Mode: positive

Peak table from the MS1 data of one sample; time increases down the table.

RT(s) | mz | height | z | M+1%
55 | 203.026 | 1.3e4 | - | -
55 | 322.076 | 7.9e3 | - | -
55 | 240.972 | 7.4e3 | - | -
55 | 315.020 | 3.3e3 | - | -
55 | 258.979 | 3.0e3 | - | -
56 | 173.029 | 1.6e4 | 1 | 17
56 | 202.038 | 8.6e3 | - | -
56 | 344.058 | 8.3e3 | - | -
56 | 331.002 | 8.1e3 | - | -
56 | 389.041 | 7.9e3 | - | -
56 | 205.996 | 6.4e3 | - | -
56 | 360.024 | 5.8e3 | - | -
56 | 204.979 | 5.2e3 | - | -
56 | 189.521 | 5.1e3 | - | -
56 | 180.515 | 5.1e3 | - | -
56 | 351.097 | 4.9e3 | - | -
56 | 464.069 | 4.8e3 | 1 | 19
56 | 207.018 | 4.4e3 | - | -
56 | 232.537 | 4.3e3 | - | -
56 | 124.990 | 4.1e3 | - | -
56 | 124.025 | 4.0e3 | - | -
56 | 345.020 | 3.6e3 | - | -
56 | 172.521 | 3.1e3 | - | -
56 | 315.026 | 3.0e3 | - | -
56 | 86.096 | 2.1e4 | 1 | 7
56 | 187.050 | 5.6e3 | 2 | 30
56 | 274.097 | 5.4e3 | - | -
56 | 233.043 | 4.2e3 | - | -
56 | 184.026 | 3.9e3 | - | -
56 | 416.090 | 3.7e3 | - | -
56 | 304.065 | 3.3e3 | - | -
56 | 132.100 | 2.2e4 | - | -
56 | 382.960 | 3.8e3 | - | -
56 | 272.956 | 9.0e3 | - | -
58 | 218.151 | 7.2e3 | 1 | 13
58 | 195.961 | 5.0e3 | - | -
58 | 615.215 | 4.2e3 | - | -
59 | 118.122 | 4.9e3 | - | -
59 | 241.156 | 3.0e3 | - | -
59 | 298.037 | 6.9e3 | - | -
59 | 255.945 | 5.5e3 | - | -
59 | 257.979 | 4.9e3 | - | -
59 | 232.927 | 4.9e3 | - | -
59 | 218.974 | 3.2e3 | - | -
60 | 130.031 | 4.5e3 | - | -
60 | 238.036 | 3.1e3 | - | -
61 | 319.152 | 1.3e4 | - | -
61 | 318.015 | 4.4e3 | - | -
61 | 385.097 | 4.4e3 | - | -
61 | 286.026 | 4.0e3 | - | -
61 | 292.079 | 3.3e3 | - | -
61 | 488.192 | 3.1e3 | - | -
61 | 301.143 | 2.0e4 | - | -
61 | 347.149 | 1.5e4 | 1 | 22
61 | 432.238 | 1.4e4 | 1 | 22
61 | 470.185 | 9.4e3 | 1 | 19
61 | 233.043 | 9.3e3 | - | -
61 | 399.110 | 8.9e3 | 1 | 12
61 | 300.005 | 8.2e3 | - | -
61 | 200.076 | 7.3e3 | - | -
61 | 364.139 | 6.4e3 | 1 | 16
61 | 268.016 | 5.0e3 | - | -
61 | 360.184 | 4.6e3 | - | -
61 | 454.216 | 4.2e3 | 1 | 27
61 | 359.041 | 3.4e3 | - | -
61 | 323.125 | 3.1e3 | - | -
61 | 198.939 | 1.6e4 | - | -
61 | 299.047 | 1.5e4 | - | -
61 | 88.021 | 1.5e4 | - | -
61 | 77.037 | 1.4e4 | - | -
61 | 231.909 | 1.2e4 | - | -
61 | 91.053 | 1.0e4 | - | -
61 | 280.094 | 7.8e3 | - | -
61 | 368.845 | 7.0e3 | - | -
61 | 259.989 | 6.2e3 | - | -
61 | 350.828 | 6.0e3 | - | -
61 | 232.030 | 5.1e3 | - | -
61 | 192.940 | 4.1e3 | - | -
62 | 403.102 | 3.3e3 | - | -
62 | 327.051 | 3.1e3 | - | -
63 | 174.148 | 5.9e3 | - | -
63 | 167.547 | 3.5e3 | - | -
64 | 239.966 | 3.2e3 | - | -
65 | 241.976 | 3.2e3 | - | -
65 | 257.975 | 5.9e3 | - | -
65 | 236.995 | 4.1e3 | - | -
66 | 165.046 | 8.0e3 | 2 | 12
66 | 301.072 | 2.9e3 | - | -
67 | 189.006 | 1.5e4 | - | -
67 | 241.153 | 3.5e3 | - | -
68 | 301.076 | 3.3e3 | - | -
69 | 236.995 | 3.8e3 | - | -
69 | 185.558 | 3.1e3 | - | -
69 | 126.990 | 4.0e3 | - | -
69 | 255.006 | 3.4e3 | - | -
70 | 231.904 | 4.9e3 | - | -
70 | 145.002 | 3.9e3 | - | -
70 | 307.905 | 3.0e3 | - | -
70 | 129.978 | 3.8e3 | - | -
70 | 195.961 | 4.8e3 | - | -
70 | 146.976 | 3.3e3 | - | -
71 | 239.966 | 3.6e3 | 1 | 24
71 | 175.045 | 3.0e3 | - | -
72 | 289.927 | 3.6e3 | - | -
72 | 220.166 | 3.6e3 | - | -
72 | 255.942 | 8.2e3 | - | -
73 | 130.016 | 3.4e3 | - | -
73 | 185.564 | 3.2e3 | - | -
73 | 130.965 | 1.3e4 | - | -
73 | 112.005 | 5.1e3 | - | -
73 | 236.999 | 4.0e3 | - | -
73 | 279.910 | 3.1e3 | - | -
74 | 273.955 | 1.4e4 | - | -
74 | 255.006 | 3.2e3 | - | -
74 | 231.907 | 5.2e3 | - | -
74 | 144.999 | 3.3e3 | - | -
74 | 279.907 | 3.2e3 | - | -
76 | 132.902 | 3.0e3 | - | -
76 | 257.975 | 6.6e3 | - | -
76 | 325.915 | 3.1e3 | - | -
76 | 261.898 | 2.9e3 | 1 | 30
77 | 290.086 | 1.7e4 | 1 | 13
77 | 301.077 | 3.1e3 | - | -
77 | 231.904 | 5.2e3 | - | -
78 | 273.955 | 1.2e4 | - | -
78 | 241.976 | 3.0e3 | - | -
78 | 218.148 | 1.5e4 | - | -
79 | 218.974 | 4.9e3 | - | -
79 | 130.015 | 3.5e3 | - | -
80 | 279.907 | 3.1e3 | - | -
80 | 357.079 | 3.2e3 | - | -
80 | 218.148 | 1.5e4 | - | -
80 | 101.949 | 3.7e3 | - | -
81 | 162.006 | 4.3e3 | - | -
81 | 185.114 | 5.8e3 | - | -
82 | 236.999 | 4.4e3 | - | -
82 | 273.955 | 1.3e4 | - | -
82 | 239.966 | 4.1e3 | - | -
82 | 145.002 | 4.0e3 | - | -
82 | 182.984 | 3.2e3 | - | -
83 | 129.978 | 3.8e3 | - | -
83 | 158.961 | 6.7e3 | - | -
84 | 255.942 | 8.2e3 | - | -
84 | 261.898 | 3.1e3 | - | -
84 | 272.933 | 5.4e3 | - | -
84 | 298.041 | 8.9e3 | - | -
85 | 220.166 | 3.4e3 | - | -
85 | 160.107 | 3.2e3 | - | -
85 | 145.000 | 4.0e3 | - | -
85 | 239.962 | 3.7e3 | - | -
85 | 255.010 | 3.4e3 | - | -
85 | 325.915 | 3.4e3 | - | -
86 | 231.904 | 5.3e3 | - | -
86 | 279.907 | 3.0e3 | - | -
86 | 274.965 | 3.5e3 | - | -
87 | 255.006 | 3.3e3 | - | -
87 | 241.976 | 3.1e3 | - | -
88 | 279.910 | 3.0e3 | - | -
88 | 357.083 | 3.0e3 | - | -
89 | 322.054 | 4.0e3 | - | -
89 | 229.152 | 5.1e3 | - | -
90 | 284.099 | 4.7e3 | - | -
90 | 306.079 | 1.0e4 | - | -
90 | 239.962 | 4.0e3 | - | -
90 | 159.027 | 9.5e3 | - | -
90 | 353.041 | 8.1e3 | 1 | 22
90 | 559.150 | 6.3e3 | 1 | 26
91 | 220.999 | 5.8e3 | - | -
91 | 140.999 | 1.9e4 | - | -
91 | 198.940 | 1.7e4 | - | -
91 | 77.038 | 1.7e4 | - | -
91 | 299.049 | 1.5e4 | - | -
91 | 188.920 | 1.4e4 | - | -
91 | 318.878 | 1.2e4 | - | -
91 | 220.874 | 1.1e4 | - | -
91 | 100.110 | 1.0e4 | - | -
91 | 86.096 | 4.6e3 | - | -
91 | 302.081 | 4.4e3 | - | -
91 | 428.001 | 3.5e3 | - | -
91 | 361.863 | 3.2e3 | - | -
91 | 165.978 | 3.2e3 | - | -
91 | 297.925 | 3.0e3 | 1 | 17
91 | 216.951 | 3.0e3 | - | -
92 | 185.022 | 6.2e3 | - | -
92 | 241.976 | 3.7e3 | - | -
92 | 111.009 | 4.5e3 | - | -
93 | 307.907 | 3.3e3 | - | -
94 | 218.974 | 4.3e3 | - | -
94 | 145.000 | 4.0e3 | - | -
94 | 130.015 | 3.4e3 | - | -
94 | 218.151 | 1.2e4 | 1 | 13
94 | 126.994 | 3.8e3 | - | -
95 | 185.113 | 5.7e3 | - | -
95 | 279.910 | 3.1e3 | - | -
95 | 218.977 | 4.4e3 | - | -
96 | 177.951 | 8.4e3 | - | -
96 | 220.169 | 3.8e3 | - | -
96 | 236.995 | 4.3e3 | - | -
96 | 129.978 | 3.9e3 | - | -
97 | 241.979 | 3.2e3 | - | -
